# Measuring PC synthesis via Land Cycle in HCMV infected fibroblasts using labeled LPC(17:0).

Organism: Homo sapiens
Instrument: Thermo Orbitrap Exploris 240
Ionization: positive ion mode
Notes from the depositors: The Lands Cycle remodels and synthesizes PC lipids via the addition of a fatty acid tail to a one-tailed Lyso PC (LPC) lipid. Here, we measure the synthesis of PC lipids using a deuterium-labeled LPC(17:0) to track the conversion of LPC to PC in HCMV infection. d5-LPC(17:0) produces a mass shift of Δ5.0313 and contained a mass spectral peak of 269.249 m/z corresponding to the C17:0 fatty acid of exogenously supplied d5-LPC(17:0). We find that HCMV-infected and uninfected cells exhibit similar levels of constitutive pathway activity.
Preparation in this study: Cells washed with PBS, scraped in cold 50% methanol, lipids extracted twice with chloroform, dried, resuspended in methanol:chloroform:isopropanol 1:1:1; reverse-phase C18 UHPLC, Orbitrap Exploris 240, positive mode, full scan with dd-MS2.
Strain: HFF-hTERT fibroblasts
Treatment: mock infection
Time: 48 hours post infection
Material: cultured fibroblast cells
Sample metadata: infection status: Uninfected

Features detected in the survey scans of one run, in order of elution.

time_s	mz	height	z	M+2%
382	876.5593	3.0e5	1	-
382	881.5145	2.2e5	1	-
382	572.4886	1.5e5	-	-
382	582.2074	1.4e5	1	-
382	544.4573	7.4e4	-	-
382	713.4935	6.5e4	-	-
382	903.4971	6.1e4	-	-
382	693.5210	5.1e4	-	-
383	1041.7056	9.6e4	-	-
383	536.2194	8.2e4	-	-
383	1116.6605	6.5e4	-	-
383	538.1631	6.0e4	-	-
384	1090.6676	1.7e5	1	-
384	1072.6574	1.5e5	1	-
384	1114.6471	9.5e4	-	-
384	1241.7716	7.6e4	1	-
384	1108.6298	7.3e4	-	-
384	434.3345	5.1e4	-	-
384	695.5388	2.5e5	-	-
384	608.4652	1.5e5	1	-
384	1263.7540	1.2e5	1	38
384	749.5297	1.2e5	1	-
384	1183.7668	1.0e5	1	-
384	313.2738	7.9e4	-	-
384	793.4968	6.3e4	-	-
385	771.5139	2.2e5	1	-
385	766.5594	1.6e5	1	-
385	1003.7763	1.2e5	-	-
385	395.3496	1.1e5	-	-
385	780.5397	1.0e5	1	-
385	708.4892	8.0e4	-	-
385	573.4909	7.0e4	-	-
385	373.3675	6.6e4	-	-
385	490.2286	6.5e4	-	-
385	502.3934	4.8e4	-	-
385	864.5581	2.6e5	1	-
385	847.5324	1.0e5	1	-
385	900.6010	8.9e4	-	-
385	878.6194	8.3e4	1	-
385	1042.6877	7.6e4	-	-
385	1205.7496	7.0e4	1	-
385	822.5340	6.9e4	-	-
385	891.4982	5.8e4	-	-
386	845.5134	2.6e5	1	-
386	563.5034	2.4e5	1	-
386	869.5142	2.2e5	1	-
386	931.5290	1.5e5	1	-
386	823.5329	1.4e5	-	-
386	816.5747	1.4e5	1	28
386	696.5415	1.0e5	-	-
386	588.5092	9.2e4	-	-
386	867.4967	8.0e4	-	-
386	497.3817	7.6e4	-	-
386	636.4603	5.1e4	-	-
387	840.5666	2.6e5	1	-
387	755.6159	2.4e5	1	-
387	926.5753	2.1e5	1	-
387	674.4758	1.5e5	1	-
387	753.5259	1.1e5	-	-
387	773.5537	4.9e4	-	-
387	700.4890	5.7e5	1	-
387	885.5487	3.0e5	1	17
387	625.5191	3.0e5	1	-
387	929.5131	2.3e5	1	-
387	634.4805	1.7e5	1	-
387	768.4766	1.1e5	1	-
387	738.5635	1.1e5	1	-
387	804.5742	1.1e5	-	-
387	809.5304	9.8e4	-	-
387	696.4571	5.0e4	-	-
387	548.3581	5.0e4	-	-
387	467.2621	4.8e4	-	-
388	907.5308	6.3e5	1	22
388	723.5402	4.1e5	1	-
388	824.5371	7.8e4	-	-
388	997.5000	6.0e4	-	-
388	986.6701	5.6e4	-	-
388	923.4971	5.6e4	-	-
389	662.5122	1.0e5	-	-
389	421.3653	8.7e4	-	-
389	460.3057	8.3e4	-	-
389	433.3312	1.5e5	-	-
389	781.6108	1.2e5	-	-
389	534.4517	1.1e5	-	-
389	422.2174	9.8e4	-	-
389	492.4266	8.4e4	-	-
389	273.0911	7.3e4	-	-
389	578.4991	7.3e4	-	-
390	819.5127	3.3e5	-	-
390	437.3601	2.5e5	1	-
390	415.3783	1.7e5	-	-
390	757.5368	1.5e5	-	-
390	432.4047	8.4e4	-	-
390	828.5714	6.7e4	-	-
390	817.6116	6.0e4	-	-
390	339.2894	5.5e5	1	-
390	775.5466	5.3e5	1	16
390	397.3677	1.8e5	-	-
390	887.5000	1.1e5	1	-
390	448.2693	7.6e4	-	-
390	761.5523	7.1e4	-	-
390	791.5292	7.0e4	-	-
390	761.5882	7.0e4	-	-
390	686.4757	5.4e4	-	-
391	589.5189	5.6e5	1	-
391	849.5490	4.1e5	1	25
391	703.5658	3.9e5	-	-
391	640.5876	3.3e5	1	-
391	893.5126	2.7e5	1	-
391	959.7503	2.7e5	1	-
391	738.5048	2.3e5	-	-
391	734.4971	2.1e5	1	-
391	767.5293	1.2e5	-	-
391	876.6688	1.1e5	-	-
391	813.4977	8.9e4	-	-
391	906.2596	7.7e4	-	-
391	277.1798	6.6e4	-	-
391	359.3156	5.7e4	-	-
391	825.5836	5.7e4	-	-
391	783.5699	5.5e4	-	-
391	503.1075	5.4e4	-	-
392	721.5538	5.7e5	-	-
392	662.4759	5.4e5	1	-
392	914.5750	2.8e5	1	-
392	684.4570	2.0e5	1	-
392	928.5907	1.9e5	1	-
392	919.5295	1.8e5	1	-
392	400.1813	1.6e5	-	-
392	806.5548	1.5e5	-	-
392	1265.7698	1.4e5	-	-
392	933.5464	1.1e5	1	-
392	467.4932	1.0e5	-	-
392	815.5978	7.9e4	-	-
392	656.5822	7.8e4	-	-
392	629.5544	7.2e4	-	-
392	521.3666	6.9e4	-	-
392	546.3597	6.8e4	-	-
392	650.5121	6.6e4	-	-
392	420.2188	6.0e4	-	-
392	827.5988	5.4e4	-	-
392	801.5525	3.4e5	1	26
392	885.6464	2.9e5	1	-
392	711.5883	1.7e5	-	-
392	1043.7198	1.4e5	-	-
392	807.5555	1.3e5	-	-
392	828.6680	9.0e4	-	-
392	756.4792	8.8e4	-	-
392	419.2429	8.0e4	-	-
392	950.6695	7.4e4	-	-
392	637.5191	6.7e4	-	-
392	698.6295	6.4e4	-	-
392	745.5561	5.4e4	-	-
393	786.5998	7.8e4	-	-
393	782.5322	6.8e4	-	-
393	773.5113	6.4e4	-	-
393	453.2249	5.7e4	-	-
394	873.5486	4.8e5	1	-
394	240.2686	2.7e5	-	-
394	750.5047	1.8e5	-	-
394	895.6057	1.8e5	1	-
394	699.2559	1.2e5	-	-
394	900.5610	1.1e5	-	-
394	974.6689	1.0e5	-	-
394	831.6945	8.2e4	-	-
394	480.4049	6.0e4	-	-
394	893.5866	5.8e4	-	-
394	630.4784	5.5e4	-	-
394	613.5190	5.1e5	1	-
394	711.5378	4.2e5	1	-
394	463.3780	2.8e5	-	-
394	917.5124	2.7e5	1	-
394	924.2698	1.9e5	1	90
394	708.5496	1.2e5	-	-
394	811.4818	9.8e4	-	-
394	788.4749	8.2e4	-	-
394	856.4633	7.8e4	-	-
394	618.5500	6.7e4	-	-
394	736.5484	6.0e4	-	-
395	794.4924	3.5e5	1	-
395	741.5516	2.4e5	-	-
395	445.3675	1.5e5	-	-
395	498.3999	8.0e4	-	-
395	911.4990	7.2e4	-	-
396	915.7245	2.5e5	1	-
396	785.5307	2.1e5	-	-
396	536.5036	1.2e5	-	-
396	758.5393	1.0e5	-	-
396	767.5950	8.6e4	-	-
396	784.4633	8.0e4	-	-
396	738.6245	7.4e4	-	-
396	1255.7882	6.5e4	-	-
396	901.5682	5.2e4	-	-
396	865.6557	2.9e5	1	-
396	830.5899	1.4e5	-	-
396	842.5867	1.3e5	1	-
396	780.5742	1.2e5	1	-
396	528.4072	1.1e5	-	-
396	835.5460	1.0e5	-	-
396	492.4261	8.2e4	-	-
396	327.2893	7.3e4	-	-
396	762.2189	6.4e4	-	-
397	881.5127	2.7e5	-	-
397	760.5132	2.5e5	-	-
397	883.6053	2.3e5	-	-
397	666.6039	8.2e4	-	-
397	1278.7739	5.8e4	-	-
397	905.5123	4.0e5	1	-
397	548.5033	3.7e5	1	-
397	818.5901	2.4e5	1	-
397	823.5458	1.6e5	1	-
397	899.4979	1.1e5	-	-
397	938.6693	1.0e5	-	-
397	973.4997	9.1e4	-	-
397	490.2287	6.5e4	-	-
398	779.5418	2.6e5	-	-
398	962.6694	1.6e5	1	-
398	840.5877	1.6e5	1	-
398	469.3651	1.5e5	1	-
398	867.6553	1.4e5	-	-
398	460.3056	1.0e5	-	-
398	606.5505	9.1e4	-	-
398	827.5988	7.8e4	-	-
398	221.1171	7.8e4	-	-
398	875.4986	7.7e4	-	-
398	812.5805	6.9e4	-	-
398	503.3561	6.8e4	-	-
398	795.5533	6.6e4	-	-
398	765.5463	6.2e4	-	-
398	943.4831	5.4e4	-	-
399	916.5905	3.2e5	1	33
399	736.4908	2.5e5	1	-
399	732.4548	2.1e5	-	-
399	921.5466	2.1e5	1	-
399	882.5154	1.9e5	-	-
399	758.4726	1.0e5	-	-
399	688.1999	6.9e4	-	-
399	492.4257	6.1e4	-	-
399	812.4808	6.0e4	-	-
399	712.4906	1.8e5	-	-
399	834.5281	1.0e5	-	-
399	639.5346	7.9e4	-	-
399	943.5293	6.7e4	-	-
400	748.5119	6.1e5	1	12
400	710.4733	4.4e5	1	-
400	636.5924	3.0e5	1	-
400	512.5035	3.0e5	-	-
400	738.5493	1.9e5	-	-
400	782.4938	1.8e5	-	-
400	442.2281	1.3e5	-	-
400	761.5150	1.1e5	-	-
400	613.1823	1.0e5	-	-
400	453.2244	7.4e4	-	-
400	562.5197	6.2e4	-	-
401	871.6979	3.3e5	-	-
401	381.1674	1.9e5	-	-
401	266.2842	1.5e5	-	-
401	1209.7826	1.4e5	1	-
401	771.4969	1.4e5	-	-
401	419.2624	1.2e5	-	-
401	734.4723	8.6e4	-	-
401	787.5289	8.5e4	-	-
401	492.4266	8.3e4	-	-
401	820.5081	3.3e5	1	-
401	776.5242	1.3e5	1	-
401	483.2717	1.3e5	-	-
401	792.4762	1.0e5	-	-
401	713.4948	1.0e5	-	-
401	796.5488	8.7e4	-	-
401	547.4721	6.4e4	-	-
401	503.1075	6.4e4	-	-
402	433.0822	2.1e5	-	-
402	886.6231	1.8e5	-	-
402	864.6412	1.4e5	-	-
402	767.5415	1.3e5	-	-
402	513.5069	1.1e5	-	-
402	227.0221	9.8e4	-	-
402	624.5920	9.7e4	-	-
402	517.4465	9.0e4	-	-
402	783.4969	8.9e4	-	-
402	814.4905	7.6e4	-	-
402	907.5280	4.3e5	1	-
402	770.4943	2.4e5	-	-
402	687.2015	1.7e5	-	-
402	225.0429	1.6e5	-	-
402	324.9869	1.2e5	-	-
402	223.0638	9.2e4	-	-
403	750.5637	4.3e5	1	-
403	357.0127	4.1e5	-	-
403	401.0755	3.8e5	-	-
403	489.1461	2.7e5	-	-
403	466.1408	2.5e5	-	-
403	753.5454	2.4e5	-	-
403	371.0650	2.3e5	-	-
403	676.5268	1.5e5	-	-
403	806.5905	1.4e5	-	-
403	965.6887	1.3e5	-	-
403	377.2153	1.3e5	-	-
403	537.1658	1.2e5	-	-
403	375.0410	1.2e5	-	-
403	837.4972	1.2e5	-	-
403	975.5162	1.0e5	-	-
403	447.0995	9.8e4	-	-
403	449.1141	9.5e4	-	-
403	831.6930	8.0e4	-	-
403	295.1904	5.9e4	-	-
404	1235.7983	2.8e5	-	-
404	226.2530	2.2e5	-	-
404	484.3842	1.1e5	-	-
404	419.2427	9.6e4	-	-
404	762.5033	5.8e5	1	-
404	713.5561	2.9e5	-	-
404	638.6558	2.6e5	1	-
404	698.4739	2.3e5	-	-
404	437.2726	1.8e5	-	-
404	919.5279	1.7e5	-	-
404	1257.7813	1.7e5	-	-
404	766.5606	1.6e5	-	-
404	395.2259	1.5e5	-	-
404	526.3162	1.5e5	-	-
404	1057.7356	1.2e5	-	-
405	928.5905	4.2e5	1	-
405	933.5459	2.6e5	-	-
405	828.6099	1.6e5	-	-
405	844.5090	1.1e5	-	-
406	553.3897	2.7e5	-	-
406	485.2728	1.2e5	-	-
406	931.5275	4.6e5	1	-
406	633.5312	3.2e5	-	-
406	750.5069	3.0e5	-	-
406	693.5813	2.8e5	-	-
406	612.1821	2.4e5	-	-
406	761.2204	2.0e5	-	-
406	824.5797	1.5e5	-	-
407	787.5269	5.6e5	1	-
407	664.5271	5.5e5	-	-
407	827.6692	5.3e5	1	-
407	808.5089	4.3e5	1	-
407	775.5286	2.7e5	-	-
407	988.6858	2.7e5	-	-
407	825.5363	2.6e5	-	-
407	398.3628	2.5e5	-	-
407	723.0490	2.4e5	-	-
407	757.0427	2.3e5	-	-
407	479.3195	2.2e5	-	-
407	557.4524	2.1e5	-	-
407	714.5617	1.9e5	-	-
407	562.4105	1.8e5	-	-
407	855.5154	1.8e5	-	-
407	743.5850	1.7e5	-	-
407	726.0585	6.4e5	-	-
407	1052.7098	5.0e5	-	-
407	829.0447	2.7e5	-	-
407	861.5336	2.4e5	1	-
408	1074.6912	3.4e5	-	-
408	733.0376	2.3e5	-	-
408	551.3708	2.2e5	-	-
409	823.5288	2.5e5	-	-
409	536.4002	5.6e5	-	-
409	532.4474	5.5e5	-	-
409	601.5230	5.4e5	-	-
409	341.2687	4.7e5	-	-
409	897.6228	3.6e5	-	-
409	898.6250	3.6e5	-	-
409	682.5608	3.4e5	-	-
409	809.5761	3.0e5	-	-
410	774.5279	4.8e5	-	-
410	785.5848	4.4e5	1	-
410	976.6843	3.4e5	1	-
410	209.1173	3.3e5	-	-
410	902.5800	2.8e5	1	-
410	760.4873	2.4e5	-	-
410	641.5503	2.4e5	-	-
410	636.4961	2.0e5	-	-
411	919.5281	5.0e5	-	-
411	923.5614	3.4e5	1	-
411	568.3629	1.7e5	-	-
411	1261.8131	5.2e5	1	-
411	447.3467	4.6e5	-	-
411	252.2684	2.1e5	-	-
411	1283.7953	2.0e5	-	-
411	895.5284	1.8e5	-	-
412	930.6067	4.1e5	1	-
412	715.5098	2.9e5	-	-
412	548.4669	2.7e5	-	-
412	806.4916	3.1e5	-	-
412	935.5611	2.7e5	-	-
412	489.2247	2.4e5	-	-
412	727.5392	2.3e5	-	-
412	377.2154	1.6e5	-	-
412	485.2723	1.1e5	-	-
413	664.4918	3.4e5	-	-
413	846.5230	2.1e5	-	-
413	686.4728	1.7e5	-	-
413	398.3629	1.3e5	-	-
414	774.5901	3.6e5	-	-
414	651.5666	2.9e5	-	-
414	747.5295	2.2e5	-	-
414	423.2139	1.7e5	-	-
414	807.4959	2.8e5	-	-
414	824.5451	2.1e5	-	-
